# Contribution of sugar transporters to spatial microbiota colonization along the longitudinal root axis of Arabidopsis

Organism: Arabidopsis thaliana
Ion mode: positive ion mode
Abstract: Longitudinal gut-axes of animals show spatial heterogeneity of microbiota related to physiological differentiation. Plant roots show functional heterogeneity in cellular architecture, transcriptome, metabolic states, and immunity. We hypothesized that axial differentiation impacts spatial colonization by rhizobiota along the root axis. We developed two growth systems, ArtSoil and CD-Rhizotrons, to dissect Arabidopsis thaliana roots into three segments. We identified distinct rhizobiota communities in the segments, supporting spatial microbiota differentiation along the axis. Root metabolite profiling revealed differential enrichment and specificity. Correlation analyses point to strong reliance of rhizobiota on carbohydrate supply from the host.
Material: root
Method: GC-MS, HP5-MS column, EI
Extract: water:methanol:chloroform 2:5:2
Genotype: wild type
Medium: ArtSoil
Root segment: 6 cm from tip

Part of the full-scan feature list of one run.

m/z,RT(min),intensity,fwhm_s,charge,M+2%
278.141,14.62,4.9e3,2,-,-
275.128,14.62,3.9e3,2,-,-
332.167,14.62,3.6e3,2,-,-
186.090,14.62,3.5e3,2,-,-
345.146,14.62,3.3e3,2,-,-
247.113,14.62,3.1e3,3,-,-
102.042,14.62,3.1e3,2,-,-
268.115,14.62,3.0e3,2,-,-
82.029,14.62,2.9e3,2,-,-
113.040,14.62,2.7e3,2,-,-
105.072,14.63,2.1e4,2,1,5
305.138,14.63,2.1e4,2,-,-
201.103,14.63,1.7e4,2,-,-
307.151,14.63,1.3e4,2,-,-
83.049,14.63,1.3e4,2,-,-
216.087,14.63,1.2e4,2,-,-
233.121,14.63,9.1e3,2,-,-
100.059,14.63,8.1e3,1,-,-
269.122,14.63,6.1e3,2,-,-
244.115,14.63,5.9e3,2,-,-
114.037,14.63,5.5e3,2,-,-
365.177,14.63,5.5e3,2,-,-
376.171,14.63,5.5e3,2,1,17
207.032,14.63,5.0e3,3,-,-
134.045,14.63,5.0e3,3,-,-
210.091,14.63,4.6e3,2,1,-
151.040,14.63,4.4e3,2,-,-
246.104,14.63,4.3e3,2,-,-
464.207,14.63,4.2e3,2,1,-
323.151,14.63,4.2e3,2,-,-
234.107,14.63,4.1e3,2,-,-
308.150,14.63,4.0e3,2,-,-
466.220,14.63,3.9e3,2,-,-
202.103,14.63,3.8e3,2,-,-
215.086,14.63,3.5e3,2,-,-
243.106,14.63,3.4e3,1,-,-
145.059,14.63,3.4e3,3,-,-
175.058,14.63,3.4e3,2,-,-
91.052,14.63,3.3e3,2,-,-
302.136,14.63,3.3e3,2,-,-
142.065,14.63,3.3e3,2,-,-
245.110,14.63,3.2e3,2,-,-
169.067,14.63,3.1e3,2,-,-
128.055,14.63,3.0e3,2,-,-
256.114,14.63,2.9e3,2,-,-
115.046,14.63,2.8e3,2,-,-
375.157,14.63,2.8e3,2,-,-
131.034,14.63,1.8e4,3,-,-
191.089,14.63,2.2e4,3,1,9
156.118,14.67,6.0e3,2,-,-
244.087,14.67,4.7e3,2,-,-
131.084,14.67,2.9e3,2,-,-
174.111,14.68,4.8e3,2,-,-
189.084,14.69,4.0e3,1,-,-
303.116,14.70,1.2e4,2,1,-
133.051,14.70,5.6e3,2,-,-
406.171,14.70,3.5e3,2,1,-
189.076,14.71,8.2e3,2,-,-
243.111,14.71,4.0e3,1,-,-
203.090,14.71,3.4e3,2,-,-
241.074,14.71,3.2e3,1,-,-
110.020,14.71,2.2e4,2,-,-
218.107,14.71,1.6e4,1,-,-
191.090,14.71,1.2e4,2,-,-
361.163,14.71,9.0e3,2,1,19
450.206,14.71,6.7e3,2,1,24
219.101,14.71,5.3e3,2,1,-
169.067,14.71,4.7e3,2,-,-
467.208,14.71,3.5e3,1,1,-
333.168,14.71,3.3e3,2,-,-
257.100,14.71,3.0e3,3,-,-
127.024,14.71,3.0e3,14,-,-
345.133,14.71,2.9e3,2,-,-
232.094,14.71,2.8e3,2,-,-
241.076,14.71,2.8e3,1,-,-
228.070,14.71,2.7e3,2,-,-
133.013,14.72,4.9e3,2,-,-
143.051,14.72,3.5e3,2,-,-
319.149,14.72,3.2e3,2,-,-
228.065,14.72,2.8e3,2,-,-
299.237,14.75,9.2e3,2,1,7
117.036,14.75,1.6e4,4,1,-
129.036,14.75,7.7e3,3,-,-
324.154,14.77,4.3e3,1,1,-
293.129,14.77,3.5e3,1,-,-
89.041,14.78,8.0e3,2,-,-
233.121,14.78,3.4e3,2,-,-
157.067,14.78,2.3e4,2,1,9
129.071,14.78,1.8e4,2,-,-
160.078,14.78,1.7e4,2,-,-
103.056,14.78,1.3e4,2,1,-
189.075,14.78,8.0e3,2,-,-
161.082,14.78,4.0e3,2,-,-
201.102,14.78,4.0e3,2,-,-
277.144,14.78,3.7e3,2,-,-
105.070,14.78,3.3e3,2,-,-
307.152,14.78,3.0e3,2,-,-
229.106,14.78,8.3e3,2,-,-
130.069,14.78,4.7e3,2,-,-
305.139,14.78,4.1e3,3,-,-
291.124,14.78,3.2e3,2,-,-
202.103,14.79,3.4e3,2,-,-
147.170,14.81,2.7e3,1,-,-
217.095,14.82,8.8e3,2,-,-
218.101,14.82,7.9e3,2,-,-
281.049,14.88,3.3e3,3,-,-
244.086,14.88,1.5e4,2,-,-
221.083,14.88,6.2e3,2,1,13
203.090,14.88,3.5e3,2,-,-
355.067,14.88,3.0e3,2,-,-
391.175,14.88,3.0e3,2,-,-
245.093,14.88,2.9e3,2,-,-
189.075,14.88,1.8e4,2,1,-
206.101,14.88,1.4e4,2,-,-
129.036,14.88,6.5e3,2,-,-
143.052,14.88,3.8e3,2,-,-
169.067,14.88,3.1e3,2,-,-
215.087,14.88,2.7e3,2,-,-
117.036,14.89,2.0e4,2,1,10
129.070,14.89,1.6e4,2,-,-
103.056,14.89,1.1e4,2,1,6
191.089,14.89,1.1e4,2,1,-
89.041,14.89,8.4e3,2,1,-
133.047,14.89,7.6e3,2,-,-
133.014,14.89,6.8e3,2,-,-
305.139,14.89,6.2e3,2,-,-
207.101,14.89,4.1e3,1,-,-
291.126,14.89,3.3e3,2,-,-
421.205,14.89,2.9e3,1,1,29
157.067,14.89,1.7e4,2,1,7
307.153,14.89,9.4e3,2,1,-
331.154,14.89,6.0e3,2,-,-
229.105,14.89,5.9e3,2,-,-
421.200,14.89,3.1e3,2,1,27
277.145,14.89,3.0e3,2,-,-
306.144,14.89,2.6e3,2,-,-
127.028,14.89,2.8e3,1,-,-
374.128,14.95,1.5e4,2,1,-
127.025,14.95,3.1e3,4,-,-
359.116,14.97,6.3e3,2,-,-
304.131,14.97,5.6e3,2,-,-
449.165,14.97,3.8e3,2,-,-
258.106,14.97,3.8e3,2,-,-
303.125,14.97,3.7e3,2,-,-
89.041,14.98,7.7e3,3,1,-
259.111,14.98,6.7e3,1,-,-
150.048,14.98,5.9e3,2,-,-
245.108,14.98,5.3e3,1,-,-
230.111,14.98,3.1e3,2,-,-
205.102,14.98,2.3e4,2,-,-
219.108,14.98,2.2e4,2,1,-
189.076,14.98,2.2e4,2,-,-
133.047,14.98,2.1e4,2,-,-
131.036,14.98,1.8e4,3,-,-
169.067,14.98,1.7e4,1,-,-
92.992,14.98,1.7e4,1,1,37
133.014,14.98,1.7e4,2,-,-
345.134,14.98,1.6e4,2,1,23
305.138,14.98,1.5e4,2,-,-
203.090,14.98,1.5e4,1,-,-
361.164,14.98,1.4e4,1,1,18
69.033,14.98,1.4e4,1,-,-
143.052,14.98,1.2e4,2,1,-
257.100,14.98,1.2e4,2,-,-
271.116,14.98,1.1e4,1,1,19
306.143,14.98,1.0e4,2,-,-
157.066,14.98,1.0e4,2,1,53
381.112,14.98,1.0e4,1,1,48
215.090,14.98,9.8e3,2,-,-
163.062,14.98,9.5e3,1,-,-
317.139,14.98,8.7e3,2,-,-
130.068,14.98,8.1e3,2,-,-
206.098,14.98,7.8e3,1,-,-
360.155,14.98,6.9e3,1,-,-
113.041,14.98,6.8e3,1,-,-
167.011,14.98,6.7e3,2,-,-
229.106,14.98,6.7e3,1,-,-
135.005,14.98,6.2e3,2,-,-
81.033,14.98,6.1e3,1,-,-
190.079,14.98,6.1e3,2,-,-
155.055,14.98,5.8e3,1,-,-
242.113,14.98,5.4e3,1,-,-
231.100,14.98,5.2e3,2,-,-
265.083,14.98,5.1e3,1,-,-
233.100,14.98,5.0e3,1,-,-
151.037,14.98,4.8e3,2,-,-
471.159,14.98,4.5e3,1,1,53
134.044,14.98,4.4e3,4,-,-
170.071,14.98,4.3e3,2,-,-
183.048,14.98,4.2e3,1,-,-
486.184,14.98,4.1e3,2,1,56
177.072,14.98,4.0e3,1,-,-
72.039,14.98,3.9e3,2,-,-
61.011,14.98,3.7e3,2,-,-
318.141,14.98,3.7e3,1,-,-
109.028,14.98,3.5e3,1,-,-
127.022,14.98,3.5e3,1,-,-
142.077,14.98,2.9e3,2,-,-
111.027,14.98,2.9e3,1,-,-
255.085,14.98,2.7e3,2,-,-
101.040,14.98,5.4e3,1,-,-
450.203,14.98,4.8e3,2,-,-
307.137,14.98,4.5e3,2,-,-
379.158,14.98,3.3e3,1,1,-
171.076,14.98,3.1e3,1,-,-
127.052,14.98,2.8e3,1,-,-
460.951,15.00,2.3e4,2,1,30
326.967,15.00,2.0e4,2,1,21
267.000,15.00,1.6e4,2,-,-
324.986,15.00,1.3e4,2,-,-
400.988,15.00,1.2e4,2,1,30
295.100,15.00,1.2e4,2,1,18
475.001,15.00,1.1e4,2,1,37
205.052,15.00,5.0e3,1,-,-
248.988,15.00,4.7e3,2,1,51
325.985,15.00,4.1e3,2,-,-
487.072,15.00,3.8e3,2,-,-
279.069,15.00,3.5e3,2,-,-
516.955,15.00,3.4e3,2,-,-
369.118,15.00,3.2e3,2,-,-
489.061,15.00,3.2e3,1,1,-
382.973,15.00,3.0e3,1,1,-
268.995,15.00,2.9e3,1,-,-
399.003,15.01,1.2e4,2,1,-
458.969,15.01,8.4e3,2,1,-
265.022,15.01,8.3e3,1,-,-
532.988,15.01,7.4e3,2,1,45
299.063,15.01,4.2e3,2,-,-
384.967,15.01,3.6e3,2,-,-
339.036,15.01,3.4e3,1,1,-
127.024,15.04,2.8e3,10,-,-
131.070,15.05,3.2e3,2,-,-
217.100,15.06,1.1e4,1,-,-
117.037,15.06,4.0e3,4,-,-
129.036,15.06,3.2e3,3,-,-
218.105,15.06,3.2e3,1,-,-
227.096,15.15,9.3e3,2,1,-
353.110,15.15,4.5e3,2,1,-
217.098,15.16,1.1e4,7,-,-
218.104,15.16,3.1e3,6,-,-
292.130,15.19,5.4e3,3,1,17
333.135,15.19,5.7e3,2,1,-
319.152,15.19,4.2e3,2,1,-
221.081,15.21,3.0e3,8,-,-
133.045,15.21,4.2e3,3,-,-
189.074,15.22,1.2e4,2,-,-
129.070,15.22,6.0e3,3,-,-
117.036,15.22,5.9e3,3,-,-
305.136,15.22,4.2e3,4,-,-
133.013,15.22,4.1e3,3,-,-
435.180,15.22,3.6e3,2,1,-
147.172,15.22,3.5e3,22,-,-
143.051,15.22,3.3e3,4,-,-
203.088,15.22,2.9e3,2,-,-
190.078,15.22,2.9e3,2,-,-
73.123,15.22,4.0e3,2,-,-
200.107,15.23,4.9e3,2,-,-
291.128,15.26,9.4e3,2,1,9
117.070,15.26,5.5e3,2,-,-
201.080,15.26,5.0e3,1,-,-
157.101,15.26,4.8e3,2,-,-
247.150,15.26,2.7e3,2,-,-
361.166,15.29,3.5e3,3,1,19
333.185,15.31,2.9e3,2,-,-
348.210,15.31,2.7e3,2,1,-
237.130,15.31,5.9e3,2,1,-
105.033,15.32,4.0e3,2,-,-
117.037,15.33,1.7e4,2,1,-
129.039,15.33,9.2e3,2,-,-
84.056,15.33,3.4e3,2,-,-
67.054,15.33,3.2e3,3,-,-
96.057,15.33,2.9e3,2,-,-
311.238,15.33,6.1e3,2,-,-
81.069,15.33,3.2e3,2,-,-
127.025,15.34,2.8e3,35,-,-
447.149,15.36,3.2e3,2,1,23
327.113,15.36,4.8e3,2,1,-
110.022,15.36,3.5e3,2,-,-
384.135,15.36,3.4e3,2,1,9
174.112,15.38,7.2e3,2,1,8
161.098,15.40,3.6e3,2,-,-
117.068,15.41,4.3e3,2,-,-
134.043,15.42,2.8e3,24,-,-
189.075,15.42,2.4e4,2,1,-
433.169,15.42,2.3e4,2,1,-
117.036,15.42,1.7e4,2,1,-
103.056,15.42,1.4e4,2,1,-
191.089,15.42,1.2e4,2,1,-
133.046,15.42,9.6e3,2,-,-
345.133,15.42,7.7e3,1,1,-
130.060,15.42,4.8e3,2,-,-
295.131,15.42,4.3e3,2,-,-
220.095,15.42,3.6e3,2,-,-
102.048,15.42,3.5e3,2,-,-
150.052,15.42,3.1e3,3,-,-
230.109,15.42,3.1e3,2,-,-
197.062,15.42,2.9e3,1,-,-
407.170,15.42,2.8e3,2,-,-
149.053,15.43,2.2e4,3,-,-
157.067,15.43,2.1e4,2,1,8
129.070,15.43,2.0e4,2,-,-
359.150,15.43,1.9e4,2,1,19
277.145,15.43,1.5e4,2,-,-
331.155,15.43,1.4e4,2,1,-
435.179,15.43,1.3e4,2,1,22
143.051,15.43,1.1e4,2,1,11
229.106,15.43,9.5e3,2,-,-
133.013,15.43,8.1e3,3,-,-
291.123,15.43,5.8e3,2,-,-
89.041,15.43,5.3e3,3,-,-
245.101,15.43,5.1e3,2,-,-
278.145,15.43,4.9e3,2,-,-
406.180,15.43,4.0e3,2,-,-
405.173,15.43,4.0e3,2,-,-
423.184,15.43,3.9e3,2,1,24
379.157,15.43,3.7e3,2,1,24
523.218,15.43,3.7e3,2,1,31
169.068,15.43,3.6e3,2,1,-
322.152,15.43,2.8e3,2,-,-
279.140,15.43,2.7e3,2,-,-
131.036,15.43,1.1e4,3,-,-
297.130,15.45,9.8e3,3,1,-
281.050,15.46,9.0e3,2,1,-
355.068,15.46,3.5e3,2,1,21
221.083,15.47,2.3e4,2,1,13
295.102,15.47,1.1e4,1,1,-
207.032,15.47,9.9e3,2,-,-
140.031,15.47,5.4e3,2,-,-
369.120,15.47,5.0e3,2,-,-
131.072,15.47,4.1e3,1,-,-
322.127,15.47,3.5e3,2,1,13
246.111,15.47,3.7e3,2,-,-
116.051,15.47,2.9e3,2,-,-
290.101,15.48,2.7e3,2,-,-
216.085,15.50,3.9e3,2,-,-
314.411,15.50,2.9e3,2,-,-
83.050,15.50,2.8e3,2,-,-
201.129,15.51,1.9e4,2,1,-
76.026,15.51,1.7e4,2,-,-
69.069,15.51,1.6e4,2,-,-
77.023,15.51,1.4e4,5,-,-
95.085,15.51,1.3e4,2,1,-
81.069,15.51,1.3e4,2,-,-
61.011,15.51,1.3e4,2,1,6
98.071,15.51,1.1e4,2,-,-
171.082,15.51,9.4e3,2,-,-
72.039,15.51,8.2e3,2,-,-
257.190,15.51,7.7e3,2,1,-
187.113,15.51,7.3e3,2,-,-
85.047,15.51,5.9e3,2,-,-
172.093,15.51,5.1e3,2,-,-
215.143,15.51,5.1e3,1,-,-
109.100,15.51,4.9e3,2,-,-
99.064,15.51,4.8e3,2,-,-
84.056,15.51,4.7e3,2,-,-
173.096,15.51,4.6e3,2,-,-
93.069,15.51,4.5e3,2,-,-
199.113,15.51,3.7e3,2,1,-
241.159,15.51,3.6e3,2,-,-
112.087,15.51,3.6e3,2,-,-
283.207,15.51,3.4e3,2,-,-
134.054,15.51,2.8e3,1,-,-
188.116,15.51,2.8e3,2,-,-
143.051,15.51,1.7e4,2,1,-
185.098,15.51,1.7e4,2,1,-
285.222,15.51,1.3e4,2,1,-
133.063,15.51,1.3e4,1,-,-
67.054,15.51,1.3e4,2,-,-
116.028,15.51,1.0e4,1,-,-
83.084,15.51,9.8e3,2,-,-
269.191,15.51,9.5e3,2,1,-
269.261,15.51,7.9e3,2,1,-
111.079,15.51,7.2e3,2,-,-
159.082,15.51,6.7e3,2,-,-
97.064,15.51,6.7e3,2,-,-
227.143,15.51,6.1e3,2,-,-
97.099,15.51,5.9e3,2,-,-
69.031,15.51,5.5e3,2,-,-
89.041,15.51,5.3e3,2,-,-
271.205,15.51,5.1e3,1,1,-
157.068,15.51,4.7e3,2,1,-
213.129,15.51,4.2e3,2,-,-
105.036,15.51,3.9e3,1,-,-
299.237,15.51,3.9e3,2,-,-
216.087,15.51,3.6e3,2,-,-
83.048,15.51,3.2e3,1,-,-
121.099,15.51,3.0e3,2,-,-
71.085,15.51,2.9e3,2,-,-
195.173,15.51,2.8e3,2,-,-
111.111,15.51,2.7e3,2,-,-
312.244,15.51,2.7e3,1,-,-
204.098,15.52,1.1e4,2,-,-
243.120,15.52,9.4e3,2,-,-
189.077,15.52,5.7e3,3,-,-
231.091,15.52,3.2e3,2,-,-
332.161,15.52,3.1e3,2,-,-
169.067,15.52,1.3e4,2,1,-
271.116,15.52,9.3e3,2,1,13
191.090,15.52,5.9e3,3,1,-
331.152,15.52,3.7e3,2,-,-
